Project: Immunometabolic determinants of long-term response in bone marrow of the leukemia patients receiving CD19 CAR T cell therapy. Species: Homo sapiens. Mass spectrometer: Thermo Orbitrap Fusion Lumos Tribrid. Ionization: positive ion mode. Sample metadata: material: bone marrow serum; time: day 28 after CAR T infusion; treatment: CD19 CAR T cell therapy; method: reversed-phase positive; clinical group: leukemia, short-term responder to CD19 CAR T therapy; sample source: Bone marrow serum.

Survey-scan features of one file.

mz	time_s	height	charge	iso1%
745.520	694	9.4e5	-	-
733.114	694	8.9e5	-	-
811.964	694	8.4e5	-	-
782.748	694	7.8e5	-	-
721.507	694	7.8e5	-	-
684.217	694	7.7e5	-	-
769.545	694	7.3e5	-	-
753.527	694	1.6e6	-	-
629.235	694	7.4e5	-	-
791.954	694	7.4e5	-	-
760.029	695	9.8e5	-	-
771.140	695	7.6e5	-	-
724.711	695	6.9e5	-	-
285.123	695	3.6e6	-	-
284.115	695	3.2e6	-	-
753.728	695	1.4e6	-	-
315.134	695	1.3e6	-	-
1191.515	695	1.3e6	-	-
883.402	695	1.2e6	-	-
716.498	695	1.1e6	-	-
727.512	695	9.9e5	-	-
271.144	695	7.5e5	-	-
706.898	695	7.1e5	-	-
1168.524	696	3.8e6	-	-
603.222	696	3.7e6	-	-
607.253	696	3.0e6	1	50
1167.518	696	2.9e6	-	-
605.237	696	1.9e6	-	-
641.190	696	1.6e6	-	-
638.158	696	1.4e6	-	-
645.256	696	1.3e6	-	-
765.336	696	1.2e6	-	-
762.734	696	1.2e6	-	-
301.119	696	1.2e6	-	-
744.923	696	1.1e6	-	-
774.143	696	1.0e6	-	-
1226.453	696	1.0e6	1	85
715.704	696	9.9e5	-	-
765.136	696	9.8e5	-	-
637.159	696	9.1e5	-	-
879.610	696	9.0e5	-	-
611.185	696	8.0e5	-	-
794.354	696	7.7e5	-	-
823.774	696	7.2e5	-	-
642.189	696	2.6e6	-	-
178.290	696	2.5e6	-	-
478.197	696	1.7e6	-	-
683.216	696	1.3e6	-	-
599.250	696	1.3e6	-	-
766.537	696	1.2e6	-	-
125.090	696	1.2e6	-	-
999.290	696	1.2e6	-	-
586.504	696	8.3e5	-	-
616.463	697	1.8e6	-	-
281.248	697	1.5e6	-	-
793.507	697	1.2e6	-	-
587.429	697	1.2e6	-	-
299.258	697	8.8e5	-	-
383.168	697	6.8e5	-	-
561.413	697	6.7e5	-	-
543.402	697	1.4e6	-	-
788.550	697	1.2e6	-	-
547.435	697	7.7e5	-	-
820.572	697	7.5e5	-	-
592.463	697	7.4e5	-	-
175.955	698	8.6e5	-	-
739.606	699	4.1e6	-	-
566.430	699	3.8e6	-	-
249.647	699	3.5e6	1	13
376.342	699	2.7e6	-	-
746.084	699	2.2e6	2	94
774.542	699	1.1e6	-	-
685.436	699	9.1e5	-	-
745.585	699	9.0e5	-	-
545.418	699	7.9e5	-	-
564.644	699	7.7e5	-	-
190.001	699	7.1e5	-	-
249.148	699	5.0e6	-	-
250.146	699	1.8e6	2	27
190.999	699	1.5e6	-	-
521.420	699	1.4e6	-	-
267.268	699	1.1e6	-	-
391.357	699	9.3e5	-	-
637.501	699	7.9e5	-	-
508.280	699	6.9e5	-	-
615.460	700	4.3e6	-	-
284.295	700	3.5e6	1	15
591.460	700	2.3e6	-	-
467.225	700	7.9e5	-	-
589.445	700	7.0e5	-	-
355.070	701	4.6e6	1	37
445.120	701	1.6e6	-	-
111.522	701	1.4e6	-	-
718.507	701	1.2e6	-	-
223.064	701	1.1e6	-	-
706.898	701	7.7e5	-	-
123.080	701	5.7e6	-	-
656.226	701	4.0e6	1	65
371.101	701	4.0e6	1	29
248.059	701	1.5e6	-	-
310.311	701	1.5e6	-	-
217.105	701	1.5e6	-	-
429.089	701	9.4e5	-	-
736.318	701	8.2e5	-	-
421.221	701	7.7e5	-	-
794.355	701	6.9e5	-	-
111.519	702	5.2e6	-	-
593.477	702	2.3e6	1	37
774.142	702	1.2e6	-	-
794.556	702	1.0e6	-	-
765.337	702	9.7e5	-	-
560.475	702	9.3e5	-	-
785.547	702	8.4e5	-	-
718.709	702	7.2e5	-	-
575.467	702	2.8e6	1	40
727.313	702	1.1e6	-	-
756.331	702	9.4e5	-	-
745.521	702	8.6e5	-	-
736.118	702	8.4e5	-	-
776.945	703	1.3e6	-	-
566.411	703	1.2e6	-	-
735.917	703	1.1e6	-	-
689.088	703	1.0e6	-	-
756.732	703	8.6e5	-	-
776.745	703	7.4e5	-	-
423.199	703	6.7e5	-	-
537.192	704	1.5e6	-	-
785.749	704	9.1e5	-	-
747.927	704	8.4e5	-	-
835.382	704	7.8e5	-	-
756.528	704	7.8e5	-	-
569.418	705	1.5e6	-	-
814.969	705	1.0e6	-	-
727.513	705	1.0e6	-	-
651.412	705	8.7e5	-	-
797.158	705	8.5e5	-	-
526.483	705	8.4e5	-	-
727.113	705	8.1e5	-	-
595.493	706	3.3e6	1	52
612.520	706	2.9e6	1	45
279.232	706	2.7e6	1	20
559.472	706	2.7e6	-	-
640.551	706	1.9e6	1	50
547.435	706	1.3e6	-	-
835.585	706	9.5e5	-	-
777.541	706	7.4e5	-	-
652.412	706	1.1e6	1	68
460.204	706	8.6e5	-	-
297.243	707	1.1e6	-	-
902.620	707	9.4e5	-	-
738.517	707	8.3e5	-	-
806.164	707	8.1e5	-	-
785.951	708	9.1e5	-	-
738.921	708	8.2e5	-	-
723.505	708	7.2e5	-	-
747.726	709	9.1e5	-	-
805.963	709	9.1e5	-	-
747.526	709	1.2e6	-	-
759.534	709	8.9e5	-	-
738.720	709	8.4e5	-	-
759.334	709	6.9e5	-	-
718.307	710	1.1e6	-	-
729.915	710	1.0e6	-	-
768.551	710	9.8e5	-	-
563.428	710	8.8e5	-	-
909.258	710	7.4e5	-	-
103.955	710	7.0e5	-	-
414.249	710	6.7e5	-	-
568.427	710	2.0e6	1	37
121.966	710	7.5e5	-	-
797.558	711	8.8e5	-	-
809.579	712	7.3e5	-	-
537.192	712	7.6e5	-	-
573.450	713	9.9e5	-	-
768.140	713	8.6e5	-	-
788.553	713	7.7e5	-	-
181.159	713	1.3e6	-	-
199.169	713	1.3e6	-	-
435.347	713	1.1e6	-	-
1194.816	714	1.6e6	1	78
338.342	714	8.2e5	-	-
112.018	714	4.5e6	-	-
519.402	714	3.6e6	1	37
907.259	714	1.4e6	-	-
908.257	714	1.3e6	-	-
163.148	714	9.6e5	-	-
740.521	714	8.8e5	-	-
299.258	714	6.9e5	-	-
750.730	714	6.8e5	-	-
405.267	715	8.5e5	-	-
266.166	715	7.6e5	-	-
542.478	715	1.6e6	1	34
423.252	715	1.5e6	-	-
516.317	715	9.4e5	-	-
832.848	715	9.0e5	-	-
506.296	715	7.4e5	-	-
800.345	715	7.3e5	1	52
425.250	715	7.3e5	-	-
422.275	715	7.1e5	-	-
473.318	716	2.8e6	-	-
